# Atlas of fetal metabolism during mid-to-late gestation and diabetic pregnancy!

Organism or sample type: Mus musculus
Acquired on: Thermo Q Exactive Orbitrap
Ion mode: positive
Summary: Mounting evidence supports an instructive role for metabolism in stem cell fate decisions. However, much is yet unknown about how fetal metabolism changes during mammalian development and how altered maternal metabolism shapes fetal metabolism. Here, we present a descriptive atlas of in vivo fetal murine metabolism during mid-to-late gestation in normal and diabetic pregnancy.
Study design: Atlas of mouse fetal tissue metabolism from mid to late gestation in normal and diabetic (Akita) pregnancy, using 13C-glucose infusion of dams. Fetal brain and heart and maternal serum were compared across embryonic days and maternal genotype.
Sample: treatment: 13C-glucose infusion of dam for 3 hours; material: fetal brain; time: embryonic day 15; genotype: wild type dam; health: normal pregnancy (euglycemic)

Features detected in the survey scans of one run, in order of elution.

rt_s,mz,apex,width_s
823,242.906,5.6e3,49
823,286.200,5.5e3,28
823,236.112,5.2e3,52
827,212.131,4.3e4,49
827,189.159,1.3e4,24
827,570.996,6.2e3,28
827,161.092,5.3e3,113
827,91.054,5.3e3,35
827,299.257,5.1e3,46
827,244.032,4.3e3,28
830,709.789,9.9e3,95
830,193.001,9.5e3,141
830,469.019,8.3e3,21
830,115.095,4.3e3,42
833,274.958,8.4e4,28
833,262.887,8.3e4,24
833,279.913,4.6e4,28
833,284.869,4.2e4,28
833,366.909,7.5e3,21
833,495.846,7.3e3,14
833,300.842,7.2e3,21
833,278.861,7.0e3,17
833,344.927,6.9e3,28
833,320.927,6.3e3,21
833,201.123,5.8e3,290
833,118.082,4.9e3,144
833,104.067,4.6e3,53
833,321.912,4.6e3,21
837,306.851,1.4e4,24
837,325.895,1.3e4,28
837,360.904,9.8e3,24
837,473.974,6.6e3,21
837,259.936,5.9e3,14
837,227.138,4.6e3,78
837,152.070,4.5e3,28
837,394.187,4.2e3,35
840,212.117,1.6e4,78
840,142.051,5.2e3,182
844,212.050,1.3e4,35
844,621.316,9.3e3,74
844,104.099,5.9e3,136
847,621.567,5.1e3,32
847,112.076,4.5e3,25
851,156.990,7.0e3,67
851,128.082,4.1e3,22
855,354.924,1.0e5,28
855,342.853,3.8e4,28
855,212.073,1.6e4,49
855,400.894,1.3e4,21
855,405.848,8.0e3,21
855,342.200,6.2e3,220
858,337.897,1.4e5,28
858,359.879,3.7e4,25
858,364.835,3.4e4,25
858,386.816,1.1e4,25
858,143.070,5.0e3,50
858,391.958,4.2e3,60
858,157.060,4.1e3,29
862,171.172,5.0e3,46
862,249.195,4.9e3,28
865,212.074,1.4e4,42
865,261.945,5.2e3,96
865,170.128,4.6e3,28
865,223.985,4.3e3,35
869,171.088,5.8e3,116
869,353.205,4.8e3,28
869,206.138,4.7e3,179
869,199.014,4.1e3,46
872,135.080,5.2e3,43
876,212.173,1.6e4,42
876,277.094,9.2e3,234
879,194.097,6.0e3,162
879,150.026,4.6e3,35
879,121.973,4.5e3,50
879,122.970,4.3e3,50
879,182.117,3.9e3,39
883,112.076,5.0e3,175
883,318.937,4.4e3,46
886,212.105,5.0e4,210
886,434.890,2.1e4,28
886,203.052,7.3e3,249
886,253.146,5.8e3,84
886,439.845,5.7e3,21
886,118.090,5.3e3,161
886,123.007,5.1e3,224
886,205.118,4.1e3,46
890,417.863,1.1e4,21
890,497.886,8.8e3,21
890,174.148,4.8e3,39
897,188.957,5.8e3,134
897,115.095,5.0e3,150
897,155.070,4.4e3,18
901,193.094,7.0e4,269
901,261.120,3.9e4,314
901,212.080,2.5e4,113
901,221.016,1.5e4,288
901,290.033,1.2e4,292
901,197.008,1.1e4,261
901,239.931,8.4e3,289
901,454.867,7.3e3,227
901,335.156,6.7e3,262
901,216.159,6.2e3,189
901,226.107,5.7e3,151
901,236.112,5.4e3,67
901,154.086,5.3e3,181
901,377.924,5.0e3,71
901,172.169,4.8e3,92
901,340.039,4.7e3,57
901,462.144,4.6e3,71
901,168.043,4.4e3,21
901,140.959,4.3e3,57
904,212.051,1.9e4,28
904,621.442,5.8e3,28
908,245.149,4.7e3,60
915,209.068,4.1e4,245
915,212.068,9.7e3,95
915,118.100,8.2e3,290
915,213.131,5.5e3,144
915,104.067,4.2e3,46
918,274.175,5.2e3,116
918,253.146,5.2e3,174
918,156.138,4.5e3,73
918,169.046,4.3e3,42
918,128.081,4.2e3,56
922,251.053,6.0e3,245
922,249.195,5.3e3,42
922,138.066,4.7e3,21
922,227.199,4.4e3,64
922,91.054,4.0e3,67
925,212.062,6.0e4,63
925,100.039,5.7e3,276
925,150.026,4.6e3,39
929,143.070,5.6e3,59
929,220.177,4.7e3,130
929,185.153,4.5e3,53
929,187.132,4.2e3,42
933,453.900,7.3e3,172
933,240.997,4.2e3,32
933,204.086,4.1e3,28
936,384.219,5.3e3,105
940,212.011,3.7e4,46
940,200.200,4.8e3,95
943,375.935,2.2e4,269
943,212.116,1.7e4,49
943,118.052,4.9e3,56
946,212.125,4.7e4,35
946,212.080,2.3e4,139
946,311.943,8.6e3,238
946,284.293,5.1e3,108
946,187.944,4.5e3,106
946,354.283,4.3e3,32
946,174.148,4.1e3,55
950,212.175,3.9e4,31
950,291.067,1.5e4,275
950,239.963,8.7e3,276
950,143.048,7.3e3,269
950,286.200,4.7e3,70
950,166.049,4.1e3,35
954,452.879,1.2e4,203
954,280.982,9.8e3,265
954,256.982,8.8e3,241
954,331.942,6.2e3,186
954,419.890,5.3e3,168
954,199.014,4.7e3,133
954,161.091,4.6e3,41
954,476.849,3.9e3,34
957,212.072,9.7e3,31
957,325.959,6.3e3,154
961,122.006,3.9e4,316
961,621.442,5.8e3,45
961,312.999,4.7e3,101
961,186.911,3.8e3,24
967,233.967,1.6e4,210
967,212.050,1.5e4,59
967,96.957,1.0e4,313
967,337.939,6.6e3,171
967,447.344,4.4e3,35
971,247.982,9.1e3,224
971,352.970,6.4e3,172
971,214.179,5.2e3,97
971,104.099,5.0e3,76
971,541.040,4.8e3,87
971,100.024,4.7e3,52
971,195.974,4.3e3,77
974,141.050,4.2e4,330
974,545.996,8.0e3,175
974,223.979,5.8e3,182
974,377.924,4.7e3,55
974,163.075,4.3e3,35
974,188.957,4.0e3,20
978,378.899,1.9e4,203
978,373.943,1.5e4,186
978,212.119,1.1e4,59
978,403.936,9.5e3,182
978,294.024,8.3e3,200
978,245.019,6.6e3,168
981,351.935,3.6e4,200
981,370.980,1.4e4,196
981,216.047,1.1e4,210
981,437.923,8.6e3,197
